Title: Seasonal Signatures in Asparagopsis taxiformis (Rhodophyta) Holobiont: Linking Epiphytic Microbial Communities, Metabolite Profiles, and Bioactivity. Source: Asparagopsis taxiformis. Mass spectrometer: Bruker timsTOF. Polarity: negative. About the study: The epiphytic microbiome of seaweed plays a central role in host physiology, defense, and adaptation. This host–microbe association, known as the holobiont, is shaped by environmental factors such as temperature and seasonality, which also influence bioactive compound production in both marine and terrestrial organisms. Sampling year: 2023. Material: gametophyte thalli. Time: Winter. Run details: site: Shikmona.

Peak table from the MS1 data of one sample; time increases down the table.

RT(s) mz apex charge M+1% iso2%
53 311.7455 1.8e3 - - -
54 260.8417 3.8e3 - - -
55 434.6538 1.2e3 - - -
61 190.9185 1.5e3 - - -
66 718.3160 1.3e3 - - -
67 170.8450 1.0e3 - - -
77 256.8911 2.2e3 - - -
77 112.9857 1.4e3 - - -
82 366.7928 1.7e3 - - -
83 200.8733 1.7e3 - - -
87 384.7431 1.1e3 - - -
104 356.8436 1.5e3 - - -
106 476.6947 1.4e3 - - -
108 332.8173 1.3e3 - - -
113 310.7755 2.0e3 - - -
118 420.6771 2.2e3 - - -
120 376.7247 1.1e3 - - -
124 750.3948 1.5e3 - - -
127 234.9761 1.2e3 - - -
128 356.8440 1.6e3 - - -
129 404.7250 3.7e3 - - -
133 376.7247 1.2e3 - - -
140 416.7396 1.7e3 - - -
142 112.9857 1.6e3 - - -
153 421.7388 1.8e3 - - -
156 441.6451 1.1e3 - - -
158 482.7110 1.4e3 - - -
161 416.7832 2.8e3 - - -
166 576.5885 1.4e3 - - -
174 316.7923 2.1e3 - - -
177 156.9433 1.2e3 - - -
187 450.7766 1.7e3 - - -
189 332.8175 1.2e3 - - -
201 166.8977 3.7e3 - - -
205 227.8308 2.5e3 - - -
224 116.9507 1.6e3 - - -
226 414.8497 3.5e3 - - -
226 288.8877 3.0e3 - - -
227 264.9262 2.1e3 - - -
228 170.8452 1.3e3 - - -
